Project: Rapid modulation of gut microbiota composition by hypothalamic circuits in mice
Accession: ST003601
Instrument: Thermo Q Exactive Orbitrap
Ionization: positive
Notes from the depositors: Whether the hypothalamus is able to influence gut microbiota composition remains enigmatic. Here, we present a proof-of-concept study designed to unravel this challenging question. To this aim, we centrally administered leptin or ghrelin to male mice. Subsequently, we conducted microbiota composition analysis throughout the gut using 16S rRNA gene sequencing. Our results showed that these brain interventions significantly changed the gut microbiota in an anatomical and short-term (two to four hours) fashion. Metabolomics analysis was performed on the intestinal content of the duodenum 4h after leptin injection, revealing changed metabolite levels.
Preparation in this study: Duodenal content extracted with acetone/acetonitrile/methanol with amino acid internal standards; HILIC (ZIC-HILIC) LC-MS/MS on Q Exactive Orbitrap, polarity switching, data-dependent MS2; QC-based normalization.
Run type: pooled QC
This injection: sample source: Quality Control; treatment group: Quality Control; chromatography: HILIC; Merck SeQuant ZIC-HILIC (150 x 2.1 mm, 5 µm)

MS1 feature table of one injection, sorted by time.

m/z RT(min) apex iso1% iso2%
264.126 7.53 1.3e5 - -
143.082 7.53 1.2e5 - -
96.044 7.53 5.9e4 - -
138.055 7.53 5.8e4 - -
120.102 7.53 5.5e4 - -
122.060 7.53 5.2e4 - -
427.291 7.58 1.2e6 21 -
89.042 7.58 7.7e5 - -
83.040 7.58 4.6e5 - -
195.123 7.58 2.1e5 - -
532.294 7.58 1.6e5 - -
69.045 7.58 1.3e5 - -
215.139 7.58 1.2e5 - -
129.102 7.58 1.2e5 - -
187.108 7.58 1.1e5 - -
139.087 7.58 1.1e5 - -
123.085 7.58 1.0e5 - -
82.053 7.58 9.6e4 - -
283.087 7.58 9.0e4 - -
586.359 7.58 8.5e4 - -
157.097 7.58 8.3e4 - -
357.355 7.58 7.7e4 - -
224.107 7.58 5.2e4 - -
125.107 7.58 5.1e4 - -
151.087 7.58 5.0e4 - -
257.186 7.58 4.6e4 - -
181.097 7.58 4.6e4 - -
464.313 7.63 5.2e5 - -
362.209 7.63 4.7e5 13 -
304.102 7.63 3.5e5 - -
416.299 7.63 2.4e5 - -
144.080 7.63 2.1e5 - -
152.071 7.63 2.0e5 - -
128.071 7.63 9.8e4 - -
148.097 7.63 8.9e4 - -
159.124 7.63 7.8e4 - -
514.359 7.63 7.0e4 - -
330.191 7.63 6.0e4 - -
136.076 7.63 5.6e4 - -
199.180 7.63 5.4e4 - -
117.102 7.63 5.1e4 - -
182.081 7.63 4.7e4 - -
86.096 7.69 7.9e5 - -
221.095 7.69 3.4e5 - -
162.111 7.69 3.0e5 - -
679.383 7.69 2.6e5 - -
142.026 7.69 2.0e5 - -
81.025 7.69 6.1e4 - -
105.953 7.69 5.9e4 - -
178.061 7.69 4.6e4 - -
189.123 7.74 8.4e5 - -
342.238 7.74 6.2e5 - -
73.076 7.74 5.6e5 - -
304.211 7.74 3.9e5 - -
376.223 7.74 3.4e5 - -
415.291 7.74 3.2e5 - -
194.048 7.74 2.4e5 - -
439.291 7.74 1.1e5 - -
124.076 7.74 9.8e4 - -
316.223 7.80 9.7e5 - -
130.123 7.80 7.2e5 - -
144.102 7.80 6.8e5 - -
88.087 7.80 6.4e5 - -
188.128 7.80 5.1e5 - -
413.275 7.80 4.4e5 - -
194.066 7.80 3.8e5 - -
204.123 7.80 2.9e5 - -
60.081 7.80 2.8e5 - -
279.079 7.80 2.5e5 - -
348.195 7.80 2.3e5 - -
160.097 7.80 1.6e5 - -
127.087 7.80 1.4e5 - -
103.955 7.80 1.3e5 - -
350.207 7.80 1.3e5 - -
447.263 7.80 1.1e5 - -
211.140 7.80 8.6e4 - -
158.118 7.80 7.1e4 - -
117.066 7.80 7.0e4 - -
114.055 7.80 6.2e4 - -
132.077 7.80 5.8e4 - -
168.065 7.80 5.8e4 - -
127.050 7.80 5.6e4 - -
473.276 7.80 4.3e4 - -
324.289 7.80 4.1e4 - -
200.128 7.80 4.0e4 - -
233.149 7.85 5.5e5 - -
222.097 7.85 2.7e5 - -
204.087 7.85 2.2e5 - -
313.011 7.85 2.1e5 - -
394.179 7.85 2.0e5 - -
122.027 7.85 1.8e5 - -
81.047 7.85 1.8e5 - -
141.102 7.85 1.4e5 - -
371.326 7.85 1.4e5 - -
210.092 7.85 1.3e5 - -
80.050 7.85 1.3e5 - -
109.022 7.85 7.7e4 - -
138.055 7.85 7.3e4 - -
83.074 7.85 7.2e4 - -
110.521 7.85 6.8e4 - -
109.522 7.85 6.8e4 - -
81.025 7.85 5.5e4 - -
171.076 7.85 5.4e4 - -
136.112 7.85 5.3e4 - -
459.263 7.85 5.0e4 - -
148.060 7.85 4.9e4 - -
162.076 7.85 4.4e4 - -
186.981 7.85 4.1e4 - -
160.141 7.90 1.2e6 - -
116.071 7.90 9.5e5 - -
60.045 7.90 8.9e5 - -
64.016 7.90 8.6e5 - -
206.045 7.90 8.3e5 - -
196.097 7.90 7.8e5 - -
343.295 7.90 6.2e5 20 -
160.125 7.90 5.4e5 - -
146.117 7.90 4.7e5 - -
130.109 7.90 4.4e5 - -
160.078 7.90 2.9e5 - -
152.057 7.90 1.8e5 - -
102.128 7.90 1.7e5 - -
449.276 7.90 1.7e5 - -
197.001 7.90 1.7e5 - -
329.226 7.90 1.4e5 - -
113.071 7.90 1.4e5 - -
111.055 7.90 1.3e5 - -
354.336 7.90 1.1e5 38 -
151.096 7.90 1.0e5 - -
155.081 7.90 1.0e5 - -
126.066 7.90 9.6e4 - -
274.176 7.90 9.3e4 - -
181.988 7.90 9.0e4 - -
173.092 7.90 8.0e4 - -
168.123 7.90 7.9e4 - -
131.093 7.90 7.6e4 - -
169.097 7.90 7.2e4 - -
81.064 7.90 6.7e4 - -
112.076 7.90 6.6e4 - -
111.092 7.90 6.5e4 - -
153.066 7.90 6.4e4 - -
270.133 7.90 6.0e4 - -
95.056 7.90 5.5e4 - -
154.097 7.90 5.4e4 - -
181.072 7.90 5.3e4 - -
406.295 7.90 4.1e4 - -
197.128 7.90 4.1e4 - -
99.055 7.90 4.1e4 - -
87.055 7.90 4.1e4 - -
105.074 7.90 3.1e4 - -
110.020 7.96 8.2e5 - -
105.042 7.96 7.2e5 - -
141.113 7.96 7.0e5 - -
108.068 7.96 6.2e5 - -
79.029 7.96 6.1e5 - -
88.039 7.96 6.0e5 - -
401.275 7.96 4.4e5 - -
120.081 7.96 4.0e5 - -
60.081 7.96 3.0e5 - -
104.107 7.96 2.8e5 - -
79.990 7.96 2.7e5 - -
171.149 7.96 2.5e5 - -
115.087 7.96 1.9e5 - -
224.011 7.96 1.6e5 - -
125.071 7.96 1.6e5 - -
124.087 7.96 1.3e5 - -
213.983 7.96 1.2e5 - -
101.060 7.96 1.2e5 - -
130.533 7.96 1.1e5 - -
226.118 7.96 1.1e5 - -
145.108 7.96 1.1e5 - -
172.956 7.96 9.7e4 - -
445.301 7.96 9.1e4 - -
67.029 7.96 9.1e4 - -
180.990 7.96 9.1e4 - -
115.075 7.96 8.9e4 - -
155.118 7.96 8.8e4 - -
97.076 7.96 8.5e4 - -
138.995 7.96 8.1e4 - -
123.100 7.96 7.5e4 - -
89.507 7.96 7.4e4 - -
195.088 7.96 6.1e4 - -
147.076 7.96 5.7e4 - -
137.071 7.96 5.6e4 - -
134.071 7.96 5.4e4 - -
223.988 7.96 4.7e4 - -
97.063 7.96 4.6e4 - -
316.175 8.01 5.4e5 - -
128.082 8.01 3.0e5 - -
138.091 8.01 2.4e5 - -
194.117 8.01 2.0e5 - -
317.226 8.01 1.9e5 - -
185.128 8.01 1.0e5 - -
111.020 8.01 7.7e4 - -
75.055 8.01 7.6e4 - -
141.958 8.01 7.4e4 - -
154.990 8.01 7.2e4 - -
97.040 8.01 4.9e4 - -
171.113 8.01 4.6e4 - -
304.175 8.12 5.9e5 - -
83.081 8.12 4.3e5 - -
